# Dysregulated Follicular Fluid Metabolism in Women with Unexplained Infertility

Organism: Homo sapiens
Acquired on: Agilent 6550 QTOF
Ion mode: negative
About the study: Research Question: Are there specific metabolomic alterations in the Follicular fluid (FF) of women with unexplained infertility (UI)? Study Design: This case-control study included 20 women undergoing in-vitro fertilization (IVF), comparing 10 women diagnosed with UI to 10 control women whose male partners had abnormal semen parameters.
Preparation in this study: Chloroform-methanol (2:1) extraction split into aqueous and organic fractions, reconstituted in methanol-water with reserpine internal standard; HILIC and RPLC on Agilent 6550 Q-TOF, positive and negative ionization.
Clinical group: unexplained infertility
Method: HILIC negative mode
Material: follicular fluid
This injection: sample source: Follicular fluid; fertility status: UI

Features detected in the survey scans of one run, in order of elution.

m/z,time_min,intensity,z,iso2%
371.900,14.53,1.3e3,-,-
254.037,14.53,7.3e2,-,-
558.192,14.53,5.9e2,-,-
245.092,14.53,5.6e2,-,-
120.064,14.53,4.4e2,-,-
174.834,14.59,1.6e3,-,-
238.047,14.59,5.0e2,-,-
274.099,14.62,1.7e3,-,-
290.079,14.62,1.5e3,-,-
459.163,14.62,1.1e3,-,-
167.041,14.66,4.9e2,-,-
311.164,14.66,4.8e2,-,-
256.089,14.66,4.8e2,-,-
172.835,14.68,1.6e3,-,-
174.054,14.68,6.0e2,-,-
102.053,14.69,2.8e3,-,-
159.011,14.69,5.7e2,-,-
188.052,14.69,5.4e2,-,-
442.065,14.69,4.8e2,-,-
261.887,14.69,4.5e2,-,-
253.051,14.69,4.5e2,-,-
388.125,14.71,2.0e3,-,-
265.143,14.71,1.2e3,-,-
192.048,14.71,1.1e3,-,-
530.200,14.71,6.0e2,-,-
127.000,14.71,4.8e2,-,-
275.103,14.71,4.7e2,-,-
157.859,14.71,4.3e2,-,-
254.041,14.73,7.0e2,-,-
502.205,14.73,5.1e2,-,-
425.081,14.79,6.1e2,-,-
306.055,14.79,5.4e2,-,-
330.079,14.79,5.0e2,-,-
461.159,14.79,4.9e2,-,-
130.962,14.79,4.4e2,-,-
277.047,14.83,5.6e2,-,-
473.065,14.83,5.1e2,-,-
254.019,14.83,4.8e2,-,-
357.095,14.84,1.7e3,-,-
390.119,14.84,1.0e3,-,-
431.167,14.84,6.4e2,-,-
487.058,14.84,6.3e2,-,-
187.065,14.84,5.8e2,-,-
118.977,14.84,5.6e2,-,-
321.072,14.86,6.4e2,-,-
354.142,14.86,6.0e2,-,-
375.092,14.86,5.7e2,-,-
335.119,14.86,5.6e2,-,-
433.062,14.86,5.4e2,-,-
129.052,14.86,5.2e2,-,-
238.046,14.88,4.9e2,-,-
369.089,14.88,4.4e2,-,-
198.950,14.88,4.2e2,-,-
220.060,14.89,5.4e2,-,-
297.081,14.91,6.8e2,-,-
351.088,14.91,5.3e2,-,-
275.046,14.99,7.0e2,-,-
317.019,14.99,5.0e2,-,-
359.061,15.04,5.1e2,-,-
401.095,15.08,4.5e2,-,-
243.047,15.10,6.3e2,-,-
223.041,15.10,4.7e2,-,-
117.016,15.10,4.5e2,-,-
391.102,15.11,2.3e3,1,-
198.055,15.11,1.1e3,-,-
436.071,15.11,5.5e2,-,-
203.795,15.11,5.1e2,-,-
127.000,15.11,4.3e2,-,-
398.093,15.17,2.2e3,-,-
413.084,15.17,1.6e3,-,-
141.016,15.22,1.8e3,-,-
101.022,15.22,7.6e2,-,-
353.086,15.22,4.8e2,-,-
122.022,15.22,4.7e2,-,-
174.054,15.28,5.0e2,-,-
220.061,15.29,5.9e2,-,-
518.058,15.29,5.2e2,-,-
178.039,15.31,7.7e2,-,-
298.024,15.40,1.6e3,-,-
172.833,15.40,1.3e3,-,-
215.022,15.40,5.8e2,-,-
301.021,15.40,5.3e2,-,-
234.916,15.40,5.3e2,-,-
261.052,15.42,6.5e2,-,-
173.079,15.44,4.8e2,-,-
265.088,15.45,6.3e2,-,-
455.135,15.45,5.6e2,-,-
429.117,15.45,5.4e2,-,-
391.095,15.47,8.1e2,-,-
130.962,15.47,4.4e2,-,-
309.167,15.47,4.4e2,-,-
317.022,15.47,4.3e2,-,-
402.139,15.49,7.2e2,-,-
253.822,15.50,1.2e3,-,-
221.044,15.50,7.1e2,-,-
333.102,15.50,6.7e2,-,-
442.070,15.50,4.6e2,-,-
471.164,15.50,4.3e2,-,-
174.042,15.55,1.3e3,-,-
351.090,15.55,6.8e2,-,-
277.049,15.55,6.4e2,-,-
255.013,15.55,4.5e2,-,-
342.020,15.60,5.0e2,-,-
215.029,15.62,8.5e2,-,-
243.050,15.62,5.1e2,-,-
281.009,15.62,5.0e2,-,-
149.005,15.62,4.6e2,-,-
335.125,15.62,4.3e2,-,-
375.097,15.64,6.2e2,-,-
450.095,15.64,4.3e2,-,-
487.058,15.65,7.0e2,-,-
255.014,15.65,6.1e2,-,-
433.168,15.65,5.1e2,-,-
203.053,15.65,4.8e2,-,-
300.022,15.67,8.9e2,-,-
267.067,15.67,8.3e2,-,-
187.068,15.67,5.8e2,-,-
303.069,15.67,4.6e2,-,-
172.830,15.69,1.5e3,-,-
261.049,15.69,5.5e2,-,-
235.005,15.69,4.3e2,-,-
372.095,15.69,4.3e2,-,-
170.829,15.70,1.7e3,-,-
238.047,15.70,5.5e2,-,-
625.096,15.70,4.9e2,-,-
501.061,15.70,4.5e2,-,-
414.107,15.75,1.4e3,-,-
229.115,15.75,5.6e2,-,-
208.910,15.75,4.7e2,-,-
220.058,15.80,6.7e2,-,-
360.100,15.80,5.4e2,-,-
574.272,15.80,5.4e2,-,-
236.075,15.80,4.3e2,-,-
232.060,15.81,7.7e2,-,-
341.068,15.81,5.5e2,-,-
369.087,15.81,4.7e2,-,-
232.921,15.81,4.3e2,-,-
348.084,15.83,9.4e2,-,-
387.094,15.83,5.4e2,-,-
209.027,15.83,4.9e2,-,-
126.019,15.83,4.7e2,-,-
162.038,15.83,4.7e2,-,-
178.035,15.85,5.1e2,-,-
399.102,15.85,4.3e2,-,-
402.138,15.86,1.0e3,-,-
282.039,15.86,6.8e2,-,-
292.098,15.86,6.4e2,-,-
261.052,15.88,8.5e2,-,-
309.040,15.88,7.3e2,-,-
306.057,15.88,6.8e2,-,-
442.101,15.88,6.3e2,-,-
236.101,15.88,5.1e2,-,-
421.093,15.88,4.5e2,-,-
348.082,15.90,1.2e3,-,-
237.056,15.90,6.4e2,-,-
203.051,15.90,5.9e2,-,-
134.973,15.95,1.1e3,-,-
187.069,15.95,7.5e2,-,-
218.064,15.95,6.7e2,-,-
375.894,15.95,5.1e2,-,-
110.023,15.95,4.5e2,-,-
390.121,15.99,1.1e3,-,-
297.077,15.99,7.3e2,-,-
396.096,15.99,4.5e2,-,-
141.064,16.01,1.7e3,-,-
391.097,16.01,9.5e2,-,-
171.015,16.01,8.6e2,-,-
265.088,16.01,7.5e2,-,-
234.916,16.01,6.6e2,-,-
334.138,16.01,5.0e2,-,-
516.220,16.01,4.6e2,-,-
174.011,16.01,4.3e2,-,-
367.057,16.03,5.0e2,-,-
219.046,16.04,5.1e2,-,-
310.090,16.04,5.1e2,-,-
424.088,16.04,4.3e2,-,-
270.937,16.04,4.3e2,-,-
573.266,16.06,1.6e3,1,-
174.043,16.06,1.1e3,-,-
350.117,16.06,9.6e2,-,-
217.103,16.06,8.6e2,-,-
250.071,16.06,8.1e2,-,-
306.054,16.06,4.5e2,-,-
397.092,16.06,4.3e2,-,-
254.018,16.06,4.3e2,-,-
259.916,16.06,4.2e2,-,-
172.834,16.08,1.7e3,-,-
168.832,16.08,1.2e3,-,-
188.053,16.08,7.5e2,-,-
375.097,16.08,7.4e2,-,-
369.099,16.08,7.1e2,-,-
330.914,16.08,5.9e2,-,-
412.105,16.08,5.4e2,-,-
318.053,16.08,4.7e2,-,-
212.965,16.09,1.7e3,-,-
189.019,16.09,1.3e3,-,-
351.088,16.09,8.8e2,-,-
427.103,16.09,6.1e2,-,-
176.831,16.09,5.8e2,-,-
273.031,16.09,4.6e2,-,-
